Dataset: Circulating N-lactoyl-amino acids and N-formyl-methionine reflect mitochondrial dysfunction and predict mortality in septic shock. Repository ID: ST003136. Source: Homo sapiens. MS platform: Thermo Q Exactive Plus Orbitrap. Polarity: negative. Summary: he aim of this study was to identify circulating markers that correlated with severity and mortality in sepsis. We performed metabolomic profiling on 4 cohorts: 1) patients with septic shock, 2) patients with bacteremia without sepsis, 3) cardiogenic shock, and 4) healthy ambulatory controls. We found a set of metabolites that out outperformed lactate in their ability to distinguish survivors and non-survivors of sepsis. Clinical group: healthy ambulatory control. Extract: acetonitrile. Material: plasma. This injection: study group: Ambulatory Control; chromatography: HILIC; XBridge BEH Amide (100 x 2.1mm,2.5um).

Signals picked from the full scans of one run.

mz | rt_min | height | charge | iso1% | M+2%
141.955 | 5.62 | 5.8e4 | - | - | -
104.035 | 5.62 | 5.1e4 | - | - | -
123.009 | 5.62 | 5.0e4 | - | - | -
120.017 | 5.62 | 4.8e4 | - | - | -
191.020 | 5.64 | 7.3e5 | - | - | -
252.893 | 5.64 | 3.8e5 | - | - | -
147.030 | 5.64 | 3.2e5 | - | - | -
155.046 | 5.64 | 2.2e5 | - | - | -
286.060 | 5.64 | 1.9e5 | - | - | -
292.081 | 5.64 | 1.7e5 | - | - | -
314.005 | 5.64 | 1.5e5 | - | - | -
411.982 | 5.64 | 1.3e5 | - | - | -
214.960 | 5.64 | 1.3e5 | - | - | -
296.882 | 5.64 | 1.1e5 | - | - | -
353.156 | 5.64 | 1.1e5 | - | - | -
118.045 | 5.64 | 8.9e4 | - | - | -
359.177 | 5.64 | 8.5e4 | - | - | -
336.107 | 5.64 | 4.8e4 | - | - | -
174.017 | 5.66 | 6.6e5 | - | - | -
199.001 | 5.66 | 4.4e5 | - | - | -
327.153 | 5.66 | 4.1e5 | - | - | -
236.861 | 5.66 | 3.7e5 | - | - | -
253.984 | 5.66 | 3.6e5 | - | - | -
212.160 | 5.66 | 3.1e5 | - | - | -
116.960 | 5.66 | 2.8e5 | - | - | -
197.033 | 5.66 | 2.5e5 | - | - | -
318.096 | 5.66 | 2.0e5 | - | - | -
351.961 | 5.66 | 1.9e5 | - | - | -
160.949 | 5.66 | 1.8e5 | - | - | -
203.104 | 5.66 | 1.7e5 | - | - | -
95.986 | 5.66 | 1.6e5 | - | - | -
334.838 | 5.66 | 1.5e5 | - | - | -
219.003 | 5.66 | 1.4e5 | - | - | -
448.846 | 5.66 | 1.0e5 | - | - | -
193.035 | 5.66 | 9.0e4 | - | - | -
171.139 | 5.66 | 7.5e4 | - | - | -
84.009 | 5.66 | 6.6e4 | - | - | -
72.970 | 5.66 | 5.4e4 | - | - | -
117.019 | 5.68 | 6.6e5 | - | - | -
94.981 | 5.68 | 3.4e5 | - | - | -
119.048 | 5.68 | 2.4e5 | - | - | -
163.025 | 5.68 | 2.3e5 | - | - | -
238.860 | 5.68 | 9.4e4 | - | - | -
182.032 | 5.70 | 6.4e5 | - | - | -
336.971 | 5.70 | 3.2e5 | - | - | -
103.004 | 5.70 | 1.6e5 | - | - | -
215.033 | 5.70 | 1.3e5 | - | - | -
221.053 | 5.70 | 1.2e5 | - | - | -
139.026 | 5.70 | 9.1e4 | - | - | -
92.026 | 5.70 | 6.7e4 | - | - | -
126.031 | 5.70 | 5.5e4 | - | - | -
88.004 | 5.70 | 5.2e4 | - | - | -
179.038 | 5.72 | 6.6e5 | - | - | -
132.067 | 5.72 | 5.6e5 | - | - | -
196.983 | 5.72 | 5.1e5 | - | - | -
173.009 | 5.72 | 2.9e5 | - | - | -
245.098 | 5.72 | 1.8e5 | - | - | -
209.054 | 5.74 | 5.0e5 | - | - | -
508.964 | 5.74 | 3.0e5 | - | - | -
754.974 | 5.74 | 2.5e5 | - | - | -
337.060 | 5.74 | 1.5e5 | - | - | -
141.005 | 5.76 | 6.8e5 | - | - | -
446.063 | 5.76 | 6.4e5 | - | - | -
672.970 | 5.76 | 4.0e5 | - | - | -
528.066 | 5.76 | 3.9e5 | - | - | -
144.025 | 5.76 | 3.9e5 | - | - | -
362.033 | 5.76 | 3.0e5 | - | - | -
442.029 | 5.76 | 2.8e5 | - | - | -
362.982 | 5.76 | 2.7e5 | - | - | -
672.007 | 5.76 | 2.5e5 | - | - | -
754.010 | 5.76 | 2.4e5 | - | - | -
198.027 | 5.76 | 2.3e5 | - | - | -
334.050 | 5.76 | 2.2e5 | - | - | -
360.027 | 5.76 | 2.2e5 | - | - | -
664.983 | 5.76 | 2.1e5 | - | - | -
444.036 | 5.76 | 1.9e5 | - | - | -
280.030 | 5.76 | 1.7e5 | - | - | -
140.897 | 5.76 | 1.3e5 | - | - | -
648.046 | 5.77 | 7.4e5 | - | - | -
223.030 | 5.77 | 6.4e5 | - | - | -
650.053 | 5.77 | 6.0e5 | - | - | -
732.057 | 5.77 | 4.5e5 | - | - | -
730.049 | 5.77 | 3.7e5 | - | - | -
590.004 | 5.77 | 2.3e5 | - | - | -
278.024 | 5.77 | 1.5e5 | - | - | -
139.013 | 5.77 | 1.3e5 | - | - | -
116.024 | 5.77 | 1.3e5 | - | - | -
73.002 | 5.77 | 1.2e5 | - | - | -
223.011 | 5.79 | 6.8e5 | - | - | -
717.043 | 5.79 | 6.4e5 | - | - | -
619.020 | 5.79 | 4.6e5 | - | - | -
904.008 | 5.79 | 4.1e5 | - | - | -
809.021 | 5.79 | 4.0e5 | - | - | -
390.034 | 5.79 | 3.4e5 | - | - | -
113.993 | 5.79 | 3.1e5 | - | - | -
79.451 | 5.79 | 2.9e5 | - | - | -
891.526 | 5.79 | 2.8e5 | - | - | -
686.017 | 5.79 | 2.6e5 | - | - | -
836.976 | 5.79 | 2.4e5 | - | - | -
833.486 | 5.79 | 1.8e5 | - | - | -
